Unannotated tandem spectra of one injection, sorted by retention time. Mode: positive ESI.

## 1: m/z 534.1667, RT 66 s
#m/z I(rel)
112.0476 639
136.0615 9999
137.0450 876
153.0429 1105
189.0595 539
232.0698 1260
250.0916 6830
251.0959 1424
399.2075 530
404.2243 630

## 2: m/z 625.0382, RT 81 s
#m/z I(rel)
393.9682 325
415.9704 281
455.9863 301
475.9984 392
477.9919 571
540.0077 1172
541.0122 229
558.0256 336
622.0304 9999
623.0327 2240

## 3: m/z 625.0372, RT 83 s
#m/z I(rel)
393.9697 346
413.9784 216
455.9850 253
475.9913 330
477.9901 586
540.0063 1349
541.0090 252
558.0151 444
622.0282 9999
623.0305 2339

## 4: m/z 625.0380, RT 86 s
#m/z I(rel)
393.9678 379
413.9746 263
455.9890 330
475.9940 317
477.9885 557
540.0044 1417
541.0076 355
558.0177 445
622.0278 9999
623.0314 2690

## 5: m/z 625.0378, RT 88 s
#m/z I(rel)
393.9702 277
413.9795 282
455.9865 347
475.9914 326
477.9905 649
540.0072 1343
541.0129 327
558.0154 365
622.0298 9999
623.0344 2352

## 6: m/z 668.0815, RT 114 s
#m/z I(rel)
136.0612 2440
413.9779 455
428.0331 490
475.9952 327
477.9770 584
508.0134 816
540.0060 662
604.0386 365
622.0272 9999
623.0333 1318

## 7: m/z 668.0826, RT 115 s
#m/z I(rel)
136.0599 2863
232.0858 544
248.9826 355
331.9500 620
508.0011 1119
540.0093 795
622.0282 9999
622.9797 369
623.0427 1766
624.0319 660

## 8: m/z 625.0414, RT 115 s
#m/z I(rel)
393.9727 305
413.9765 259
475.9914 289
477.9876 640
540.0057 1411
541.0059 263
558.0178 382
622.0292 9999
623.0328 2247

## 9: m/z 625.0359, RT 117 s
#m/z I(rel)
393.9717 210
455.9878 231
475.9935 201
477.9884 548
540.0066 1307
541.0089 205
558.0208 355
622.0289 9999
623.0306 2406

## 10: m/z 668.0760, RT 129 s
#m/z I(rel)
97.0294 861
136.0611 9931
137.0611 1308
232.0830 1216
428.0346 1437
507.9999 4963
508.9982 710
539.9932 937
622.0313 9999
623.0198 1809

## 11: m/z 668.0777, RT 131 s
#m/z I(rel)
136.0618 9999
137.0619 951
145.0481 467
428.0396 1522
507.9982 3083
509.0188 462
509.9963 454
540.0088 458
622.0287 6674
623.0296 2129

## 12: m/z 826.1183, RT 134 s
#m/z I(rel)
134.0245 363
188.0700 8114
189.0738 1728
205.0963 2959
226.1319 267
367.1410 294
621.9281 607
622.0316 9999
623.0273 2312
646.5037 349

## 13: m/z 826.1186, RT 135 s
#m/z I(rel)
146.0601 466
188.0698 6210
189.0748 972
190.0737 322
205.0967 2475
206.0982 315
622.0292 9999
623.0336 1741
624.0355 282

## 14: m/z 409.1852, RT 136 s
#m/z I(rel)
132.0805 756
136.0638 546
144.0816 2353
146.0609 4934
147.0600 511
159.0902 889
170.0584 814
188.0675 9999
189.0704 616
205.0952 1034

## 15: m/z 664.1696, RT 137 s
#m/z I(rel)
136.0618 9999
147.0586 1323
177.0322 1388
293.0994 3713
437.1517 7626
439.1470 1434
508.0039 2693
566.1934 5678
567.2009 1774
622.0336 5507

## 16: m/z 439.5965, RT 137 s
#m/z I(rel)
97.0293 1880
102.0592 857
112.0509 9999
113.0421 803
136.0628 7050
208.0703 684
226.1193 757
233.0779 830
348.0721 1031
403.0482 684

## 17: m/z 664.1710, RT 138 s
#m/z I(rel)
136.0608 3786
177.0325 2326
231.0413 1792
293.0994 4145
437.1506 9467
438.1530 2018
439.1483 1446
566.1905 9999
567.1931 2197
622.0269 4982

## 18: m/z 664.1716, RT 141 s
#m/z I(rel)
136.0633 1661
177.0313 2949
259.1107 1865
293.0992 4797
437.1543 9999
438.1541 2220
566.1969 8637
567.2009 3266
622.0274 4223
664.1812 2276

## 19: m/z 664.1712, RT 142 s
#m/z I(rel)
177.0318 2441
231.0438 1625
293.0972 3381
437.1520 9999
438.1508 1514
535.1216 1672
566.1933 9184
567.1953 2187
622.0317 1908
664.1677 1517

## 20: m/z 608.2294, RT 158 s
#m/z I(rel)
165.0597 1599
166.0713 2373
178.0699 1846
299.1215 9999
300.1336 1471
305.1140 3137
425.1530 3444
469.1682 1369
470.1751 1599
554.2034 1445

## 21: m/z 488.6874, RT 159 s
#m/z I(rel)
141.0973 1046
148.0641 1631
168.0695 1676
180.0913 1161
194.1037 993
231.1018 1073
277.1042 1170
300.1357 1037
313.1412 9999
314.1442 3271

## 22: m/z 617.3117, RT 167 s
#m/z I(rel)
114.0521 2104
147.1142 9999
170.0659 1937
243.0985 3728
245.0805 4978
260.1969 6562
273.1272 2583
358.1264 3791
540.0121 3916
617.3105 6728

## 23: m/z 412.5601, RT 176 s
#m/z I(rel)
119.0552 456
136.0618 9999
137.0639 1171
195.0735 594
343.0427 473
348.0797 928
359.0607 934
377.1143 478
379.0145 542
397.0192 900

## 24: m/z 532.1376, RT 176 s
#m/z I(rel)
136.0615 9999
137.0642 769
198.0824 857
348.0665 2291
349.0730 1138
363.1348 961
428.0359 2837
429.0444 873
508.1978 1050
530.2875 825

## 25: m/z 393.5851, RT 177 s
#m/z I(rel)
97.0289 378
136.0616 9999
137.0656 720
178.0729 493
232.0833 470
243.0894 1446
250.0977 395
341.1250 1147
348.0664 539
359.1350 969

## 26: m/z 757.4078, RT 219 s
#m/z I(rel)
185.0916 1969
213.1610 803
244.0923 956
256.1646 2247
284.1599 9999
285.1637 2196
375.1894 676
383.2299 7509
384.2363 1819
496.3139 1415

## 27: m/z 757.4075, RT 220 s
#m/z I(rel)
185.0918 1483
243.1322 1149
244.0939 982
256.1649 2359
262.1039 862
284.1602 9999
285.1641 1632
383.2280 6572
384.2265 1286
496.3097 1594

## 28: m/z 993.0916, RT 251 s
#m/z I(rel)
608.3133 5810
724.5795 6161
724.7808 5620
756.1373 9999
756.3890 7699
780.6534 6591
780.9061 9110
781.1594 9135
781.4044 7680
809.4303 6039

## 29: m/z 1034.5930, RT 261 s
#m/z I(rel)
126.0219 491
462.2661 2145
463.2688 739
480.2768 9999
481.2793 3420
482.2795 1058
498.2879 2558
499.2919 716
516.2965 668
1031.5870 491

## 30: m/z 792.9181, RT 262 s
#m/z I(rel)
126.0207 976
187.1051 942
338.2502 1151
462.2635 2746
463.2730 1186
480.2775 9999
481.2826 3147
482.2839 1055
498.3019 1160
516.2932 1412

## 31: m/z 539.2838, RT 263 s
#m/z I(rel)
102.0503 684
114.0529 684
148.0020 9999
395.2519 1040
413.2666 702
452.2654 712
484.2468 985
502.2539 1660
520.2680 958
537.2616 922

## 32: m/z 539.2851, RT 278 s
#m/z I(rel)
121.1032 458
148.0037 9999
210.0628 528
227.1420 500
395.2523 594
413.2707 2085
414.2663 463
484.2491 1767
486.2595 617
502.2571 874

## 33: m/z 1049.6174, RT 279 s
#m/z I(rel)
462.2668 7592
463.2656 2115
480.2748 5898
481.2764 2002
498.2887 9999
499.2929 3171
516.2990 6679
517.2977 2007
1031.5944 2634
1032.5914 2043

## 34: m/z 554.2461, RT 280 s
#m/z I(rel)
126.0224 262
148.0030 1153
338.2600 272
484.2436 411
500.2189 283
516.1966 339
518.2147 785
536.2362 1362
537.2434 569
554.2459 9999

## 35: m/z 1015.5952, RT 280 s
#m/z I(rel)
337.2545 2590
462.2088 1369
462.2650 9999
463.2716 3884
464.2712 1234
480.2787 6503
481.2812 2536
498.2888 7114
499.2884 1369
516.3015 3086

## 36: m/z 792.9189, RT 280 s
#m/z I(rel)
462.2100 897
462.2660 9999
463.2539 1478
464.2739 994
480.2769 4877
498.2920 4958
499.2892 840
516.2966 3635
533.3300 1155
538.2825 1809

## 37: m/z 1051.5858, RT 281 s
#m/z I(rel)
462.2691 3808
480.2740 4401
498.2884 3930
499.2868 2153
516.2954 9145
517.3033 2827
533.3279 9311
1031.5917 9999
1032.5964 7489
1033.5927 3610

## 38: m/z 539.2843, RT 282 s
#m/z I(rel)
148.0033 9999
229.1573 1186
359.2354 998
395.2521 1561
396.2557 671
413.2602 1647
462.2582 773
484.2452 3337
485.2498 1180
502.2620 1738

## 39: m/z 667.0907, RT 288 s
#m/z I(rel)
86.0953 660
136.0709 1086
141.1010 650
211.1176 679
281.0970 650
336.2136 1067
477.9865 1106
621.9343 805
622.0276 9999
623.0374 1571

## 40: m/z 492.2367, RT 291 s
#m/z I(rel)
105.0014 3859
116.0167 3425
130.0335 5395
144.0115 3142
148.0432 9999
216.0299 9804
217.0370 1684
234.0381 2120
260.1654 4985
417.1984 2458

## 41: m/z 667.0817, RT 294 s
#m/z I(rel)
110.0673 1008
120.0867 440
172.1077 461
191.1384 504
266.1317 433
540.0010 958
589.2756 525
622.0248 9999
623.0341 1043
624.0270 539

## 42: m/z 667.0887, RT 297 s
#m/z I(rel)
177.0939 732
187.1394 708
224.1340 616
286.1394 550
507.9984 641
540.0023 908
621.9684 1599
622.0296 9999
623.0329 2705
624.0473 941

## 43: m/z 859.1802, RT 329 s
#m/z I(rel)
84.0420 1288
86.0979 1378
120.0817 1836
129.0667 1395
130.0630 1295
136.0753 9999
159.0923 3547
223.1081 1188
316.1231 1196
622.0300 1071

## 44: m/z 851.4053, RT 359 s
#m/z I(rel)
119.0828 244
120.0824 207
136.0772 200
385.2773 363
415.2105 1096
416.2138 1324
417.2199 436
437.1926 9999
438.1950 2402
439.1932 305

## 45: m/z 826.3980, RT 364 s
#m/z I(rel)
120.0808 1107
152.0697 1610
220.0385 1387
361.2759 5815
362.2811 1628
562.2906 1460
580.3073 9999
581.3042 3713
610.3094 1622
611.3182 889

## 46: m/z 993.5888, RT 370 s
#m/z I(rel)
86.0927 1001
104.1101 2258
120.0811 1527
184.0714 2298
187.1030 895
217.1368 1551
540.3133 1116
542.3215 9999
543.3210 3342
564.3007 1568

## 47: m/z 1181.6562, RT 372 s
#m/z I(rel)
104.1057 979
494.3167 849
518.2549 459
518.3226 9999
519.2541 297
519.3257 3396
520.3287 486
540.2948 348
542.3212 1273
665.3487 366

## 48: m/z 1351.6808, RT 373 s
#m/z I(rel)
646.3328 691
652.3223 904
664.3449 9291
665.3467 3664
666.3498 918
670.3314 1034
686.3296 1546
688.3458 9999
689.3438 3816
690.3459 832

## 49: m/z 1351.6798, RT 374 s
#m/z I(rel)
494.3196 1573
580.2872 1294
604.3015 735
664.3487 9999
665.3472 1977
670.3300 1250
686.3218 1882
688.3447 8534
689.3459 3257
690.3599 985

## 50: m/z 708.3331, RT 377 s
#m/z I(rel)
120.0426 1468
166.0487 9755
167.0539 1245
184.0592 1323
196.0602 6254
214.0707 9999
232.0790 2854
361.2766 3545
505.2259 1044
624.2622 1083

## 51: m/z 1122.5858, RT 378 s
#m/z I(rel)
216.0644 374
269.2245 219
361.2737 9999
362.2772 2348
363.2764 1000
385.2726 527
386.2723 326
502.2937 5273
503.2971 1385
504.2955 391

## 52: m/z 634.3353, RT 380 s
#m/z I(rel)
122.0616 1435
140.0700 3303
158.0805 7587
176.0913 5561
203.1768 1109
220.0443 1273
276.0600 1045
361.2713 9999
362.2781 1343
580.3149 1039

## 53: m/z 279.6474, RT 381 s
#m/z I(rel)
86.0961 2304
104.1056 2820
118.9234 1914
124.9994 4589
136.9316 2019
181.0279 3152
184.0736 9999
185.0775 1999
216.9797 4553
240.0969 3466

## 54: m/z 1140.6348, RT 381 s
#m/z I(rel)
184.0734 6376
185.0747 344
502.3271 261
520.3398 9999
521.3417 3122
522.3477 494
568.3403 346

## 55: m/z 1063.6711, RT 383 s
#m/z I(rel)
184.0739 9999
185.0782 453
361.2790 290
502.3030 384
520.3388 4816
521.3475 1964
544.3397 5034
545.3458 1383
568.3461 1069
1063.6740 1636

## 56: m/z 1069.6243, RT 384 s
#m/z I(rel)
184.0732 9999
361.2713 1680
385.2737 1194
502.2937 3960
526.2955 6005
527.2980 1660
544.3405 7265
545.3417 2134
568.3393 7582
569.3450 2231

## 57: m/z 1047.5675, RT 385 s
#m/z I(rel)
104.1086 1327
184.0729 4604
361.2698 3293
484.2816 1327
502.2950 8739
503.2979 3986
520.3413 9999
521.3427 4060
542.3320 2347
544.3442 3025

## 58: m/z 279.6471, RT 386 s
#m/z I(rel)
86.0940 1232
95.0851 1315
104.1050 4108
112.9892 3130
124.9979 1603
136.9309 2103
162.9464 1372
184.0727 9999
198.9650 1528
216.9731 1742

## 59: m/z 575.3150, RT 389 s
#m/z I(rel)
98.9854 539
104.1074 1034
155.0091 1328
184.0673 517
239.2401 459
313.2712 9999
314.2786 2379
317.0735 423
361.2792 784
388.2834 553

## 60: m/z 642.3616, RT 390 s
#m/z I(rel)
122.0588 1445
140.0695 1030
152.0712 1881
170.0773 989
188.0917 4799
206.1004 1037
220.0361 1139
339.2888 9999
340.2924 2103
558.3199 1312

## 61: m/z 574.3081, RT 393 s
#m/z I(rel)
95.0867 866
98.9851 1450
155.0130 1081
173.0230 606
184.0721 2639
186.0759 547
313.2151 570
313.2725 9999
314.2758 1974
387.2900 857

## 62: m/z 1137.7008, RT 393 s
#m/z I(rel)
104.1116 595
184.0723 4140
496.3385 9999
497.3442 3974
498.3445 893
518.3203 1277
519.3331 350
542.3199 355
568.3475 295
1133.3842 283

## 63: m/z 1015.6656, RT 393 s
#m/z I(rel)
184.0735 9999
185.0795 1117
496.3423 8485
497.3432 1728
518.3225 9003
519.3191 3420
520.3343 4240
521.3390 1654
1013.6680 1233
1015.6648 2734

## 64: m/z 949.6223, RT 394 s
#m/z I(rel)
184.0729 9999
185.0783 817
313.2717 226
454.2857 211
478.3261 275
496.3393 8305
497.3422 1717
498.3494 496
518.3231 220

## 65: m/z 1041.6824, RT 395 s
#m/z I(rel)
104.1063 718
184.0732 9999
185.0739 384
496.3397 6611
497.3451 1528
498.3471 413
544.3369 536
546.3538 4863
547.3568 1069
1041.6901 2282

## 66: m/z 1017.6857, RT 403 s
#m/z I(rel)
104.1073 1670
184.0728 8793
496.3388 9999
497.3400 2583
518.3197 1880
519.3311 692
520.3347 701
522.3534 7494
523.3602 1843
1017.6868 2082

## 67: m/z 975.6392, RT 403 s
#m/z I(rel)
104.1076 886
184.0759 1054
478.3263 233
496.3391 9999
497.3424 2602
498.3474 346

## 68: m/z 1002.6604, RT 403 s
#m/z I(rel)
184.0741 1086
480.3082 586
496.3397 668
518.3205 210
520.3342 392
522.3533 9999
523.3580 2954
524.3649 445

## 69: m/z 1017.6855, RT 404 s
#m/z I(rel)
104.1074 1228
184.0732 9999
185.0771 598
496.3405 8852
497.3453 2661
518.3236 417
522.3563 7602
523.3646 2237
524.3802 424
1017.6914 2561

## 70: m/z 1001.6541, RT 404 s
#m/z I(rel)
184.0728 8090
185.0760 527
504.3426 352
518.3267 538
520.3409 304
522.3550 9999
523.3594 2490
524.3636 384

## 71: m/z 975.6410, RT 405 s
#m/z I(rel)
104.1067 945
159.0918 415
184.0709 2262
478.3344 722
496.3385 9999
497.3445 2942
522.3560 1053
570.3404 505
846.4416 409
879.8567 433

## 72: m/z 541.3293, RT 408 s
#m/z I(rel)
86.0971 826
104.1071 8827
146.9771 854
184.0723 4255
339.2872 1241
485.2628 9999
486.2703 788
504.3282 674
504.3566 674
541.3357 470

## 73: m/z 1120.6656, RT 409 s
#m/z I(rel)
104.1076 2112
105.1112 717
184.0724 1401
215.1410 445
522.2860 525
522.3522 9999
523.3588 2973
524.3538 803
525.3577 578
544.3338 3637

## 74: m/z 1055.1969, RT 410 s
#m/z I(rel)
104.1066 1110
184.0685 1378
522.3521 9999
523.3563 4697
524.3592 505
544.3351 2369
545.3401 1258
1043.6997 2649
1044.6920 890
1045.7035 820

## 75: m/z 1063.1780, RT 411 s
#m/z I(rel)
104.1060 2464
485.2725 965
522.3558 4694
523.3614 2125
536.3536 926
544.3353 9999
545.3427 3781
546.3379 1017
626.4631 821
986.5500 861

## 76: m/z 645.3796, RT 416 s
#m/z I(rel)
122.0567 1049
140.0692 1199
152.0701 2003
188.0897 5327
206.1038 2069
220.0384 1506
341.3045 9999
342.3101 2287
542.3165 1582
560.3329 2939

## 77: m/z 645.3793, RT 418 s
#m/z I(rel)
122.0589 950
140.0692 1015
152.0698 1341
188.0919 4560
206.1029 991
220.0383 812
294.0758 802
341.3047 9999
342.3092 2346
560.3375 1802

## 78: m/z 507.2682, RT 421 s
#m/z I(rel)
86.0965 241
104.1058 3366
124.9991 1070
166.0604 229
184.0730 9999
258.1102 220

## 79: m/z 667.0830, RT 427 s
#m/z I(rel)
95.0875 532
188.0889 807
213.0010 624
241.0647 549
459.0840 507
511.0311 582
540.0116 1472
622.0282 9999
623.0319 1189
657.5338 632

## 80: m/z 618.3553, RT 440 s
#m/z I(rel)
155.0112 1289
341.3000 9262
342.3061 1736
393.9687 3127
415.9728 1153
455.9857 1621
475.9942 2262
477.9913 5292
540.0024 9999
558.0139 3789

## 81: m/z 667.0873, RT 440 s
#m/z I(rel)
184.0737 1279
269.9332 486
540.0093 989
622.0304 9999
623.0406 2617

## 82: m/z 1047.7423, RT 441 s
#m/z I(rel)
104.1079 1435
184.0690 754
506.3643 872
524.3688 9999
525.3758 2314
526.3705 446
538.3573 511
538.4000 570
547.3478 649
1047.7268 2563

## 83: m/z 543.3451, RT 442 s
#m/z I(rel)
86.0948 456
104.1072 9276
105.1090 795
184.0722 2103
240.0976 699
341.3043 920
342.3087 422
487.2798 9999
488.2784 818
506.3609 945

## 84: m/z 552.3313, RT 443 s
#m/z I(rel)
104.1060 1913
184.0730 9999
185.0728 1562
282.0050 1022
506.3640 1628
507.3643 983
524.2551 484
524.2850 680
524.3698 2031
525.3712 737

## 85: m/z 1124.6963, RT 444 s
#m/z I(rel)
104.1042 1279
138.0538 305
184.0718 699
199.1730 313
341.3102 597
506.3599 292
524.3713 9999
525.3760 2868
526.3773 521
546.3608 907

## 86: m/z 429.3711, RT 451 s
#m/z I(rel)
109.0985 846
122.0743 558
137.0928 1703
165.0911 9999
166.0930 1470
167.0989 763
184.0695 586
214.1178 595
225.2243 558
287.8508 744

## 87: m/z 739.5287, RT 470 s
#m/z I(rel)
109.0997 1094
184.0734 2978
243.0149 904
245.2236 1614
263.2356 6908
335.1641 986
409.1783 817
411.1967 2519
413.1947 864
739.5257 9999

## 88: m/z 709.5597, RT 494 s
#m/z I(rel)
184.0768 2585
324.8477 590
351.2401 1423
353.2624 9999
354.2199 573
354.2673 2442
355.2787 901
379.2809 4960
380.2695 632
707.4647 707

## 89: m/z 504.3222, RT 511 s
#m/z I(rel)
137.0154 433
144.0106 388
186.9394 433
263.0435 2043
319.1095 4062
320.1119 569
375.1680 9999
376.1743 1849
431.2394 1468
432.2350 906

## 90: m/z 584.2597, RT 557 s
#m/z I(rel)
159.0561 541
213.1021 865
224.1079 558
227.1177 882
271.1325 599
286.1316 4865
287.1295 890
299.1383 9999
300.1397 2595
301.1459 690

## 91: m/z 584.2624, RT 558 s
#m/z I(rel)
227.1161 1111
269.1023 266
271.1119 390
286.1293 3386
287.1322 906
299.1376 9999
300.1418 1899

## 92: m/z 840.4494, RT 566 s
#m/z I(rel)
86.0990 698
184.0723 9999
185.0763 2317
269.2209 575
284.8216 566
313.2743 867
599.4863 1202
654.6238 690
778.6105 628
837.6837 690

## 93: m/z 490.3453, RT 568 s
#m/z I(rel)
249.0667 954
305.1295 3371
306.1260 1373
361.1899 9999
362.1894 2610
363.2022 536
417.2566 1861
418.2598 611
473.3114 597
475.3166 453

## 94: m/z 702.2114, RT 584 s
#m/z I(rel)
223.0637 4174
225.0458 2110
285.0090 4655
286.0086 1864
299.0630 4772
355.0671 9999
356.0705 3994
357.0652 1836
359.0262 4936
371.0980 2218

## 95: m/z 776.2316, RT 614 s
#m/z I(rel)
223.0627 3911
285.0047 2417
299.0625 5248
300.0625 1543
355.0688 9999
356.0698 2656
357.0645 1910
359.0260 2766
371.0991 2394
429.0887 2272

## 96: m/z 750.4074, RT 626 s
#m/z I(rel)
93.0763 497
184.0722 1981
375.9984 497
693.3418 475
709.3816 9999
710.3774 2766
711.3784 5576
712.3743 2378

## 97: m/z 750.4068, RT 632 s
#m/z I(rel)
173.0947 291
184.0410 262
184.0748 759
709.3146 939
709.3811 9999
710.3857 4033
711.2198 336
711.3122 1111
711.3768 5663
712.3791 1957

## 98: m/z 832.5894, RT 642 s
#m/z I(rel)
87.1001 760
124.1180 734
146.9838 628
184.0730 9999
189.8656 583
239.0903 663
355.0719 1379
358.0782 619
646.4825 645
773.4972 637

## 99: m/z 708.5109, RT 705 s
#m/z I(rel)
439.1988 886
495.2653 7402
496.2685 2849
551.3280 9999
552.3318 3916
553.3279 721
607.3893 8202
608.3932 3049
663.4536 4492
664.4576 1481

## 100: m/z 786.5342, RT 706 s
#m/z I(rel)
122.0963 596
123.0862 702
124.0876 9999
125.0854 439
184.0720 1756
551.3282 920
607.3905 1539
608.4094 568
663.4429 1637
664.4561 504

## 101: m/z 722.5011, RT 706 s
#m/z I(rel)
439.2083 987
495.2646 2776
496.2672 1255
551.3323 6367
607.3903 4355
608.3901 1247
639.4965 1017
663.4502 1637
664.4608 1110
685.4340 9999

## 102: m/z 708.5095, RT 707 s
#m/z I(rel)
439.2026 779
495.2656 6083
496.2691 2004
551.3281 9999
552.3329 3159
607.3905 7651
608.3935 2593
609.3972 979
663.4537 6093
664.4570 2234

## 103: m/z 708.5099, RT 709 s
#m/z I(rel)
439.2028 1276
495.2644 7909
496.2670 2632
551.3264 9999
552.3298 3396
607.3902 8144
608.3922 3479
609.3973 865
663.4521 4846
664.4569 2005

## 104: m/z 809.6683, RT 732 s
#m/z I(rel)
146.9814 1052
184.0728 9999
185.0806 1294
603.5561 549
625.4958 670
806.5666 922
806.6562 819

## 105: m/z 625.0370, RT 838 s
#m/z I(rel)
393.9671 405
413.9769 276
415.9720 255
455.9838 258
475.9953 372
477.9900 633
540.0050 1473
558.0175 603
622.0281 9999
623.0328 2323

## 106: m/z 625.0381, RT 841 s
#m/z I(rel)
331.9543 226
393.9696 422
413.9752 225
475.9929 413
477.9894 647
540.0050 1675
541.0111 267
558.0167 630
622.0283 9999
623.0306 2325

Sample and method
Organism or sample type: Mus musculus
Mass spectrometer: maXis
Run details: treatment: antibiotics and bile acid gavage; material: liver
Study: Antibiotic Mice Liver data
